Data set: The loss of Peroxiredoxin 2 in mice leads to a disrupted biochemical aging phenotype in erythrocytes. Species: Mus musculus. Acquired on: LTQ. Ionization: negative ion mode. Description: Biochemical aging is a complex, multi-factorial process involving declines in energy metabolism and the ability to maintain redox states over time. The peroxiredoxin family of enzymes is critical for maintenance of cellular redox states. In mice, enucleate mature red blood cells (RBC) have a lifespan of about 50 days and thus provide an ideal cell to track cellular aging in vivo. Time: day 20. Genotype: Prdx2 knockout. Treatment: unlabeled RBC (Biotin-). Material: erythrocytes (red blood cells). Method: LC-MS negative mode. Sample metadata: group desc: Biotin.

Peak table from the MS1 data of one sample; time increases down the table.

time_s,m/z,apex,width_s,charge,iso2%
318,798.5,3.9e3,4,-,-
319,267.3,1.5e4,2,-,-
319,375.2,1.2e4,9,-,-
319,462.2,1.0e4,5,1,-
319,264.4,8.5e3,4,-,-
319,638.4,5.7e3,5,-,-
319,478.7,4.7e3,3,-,-
319,693.3,3.9e3,3,-,-
319,510.5,3.8e3,4,-,-
319,371.5,1.3e4,2,-,-
319,356.4,1.0e4,2,-,-
319,136.1,8.6e3,8,-,-
319,648.7,8.1e3,3,-,-
319,246.1,4.9e3,5,-,-
319,657.5,4.6e3,3,-,-
319,713.4,4.3e3,2,-,-
319,282.3,1.6e4,4,-,-
319,233.2,1.6e4,2,-,-
319,504.5,1.5e4,1,-,-
319,395.2,1.3e4,3,-,-
319,431.3,1.0e4,3,-,-
319,362.2,6.3e3,3,-,-
319,516.3,5.7e3,3,-,-
319,535.2,3.1e3,5,-,-
320,427.3,1.6e4,2,-,-
320,309.3,1.5e4,5,-,-
320,430.4,1.5e4,6,-,-
320,456.2,1.5e4,5,-,-
320,620.6,8.1e3,3,-,-
320,367.3,1.6e4,4,-,-
320,266.3,7.6e3,4,-,-
320,773.7,5.9e3,2,-,-
320,680.2,4.8e3,5,-,-
320,206.4,3.7e3,3,-,-
320,479.3,1.5e4,2,-,-
320,141.2,1.5e4,3,-,-
320,411.3,1.4e4,5,-,-
320,197.2,1.3e4,2,-,-
320,524.5,1.3e4,3,-,-
320,461.5,1.1e4,3,-,-
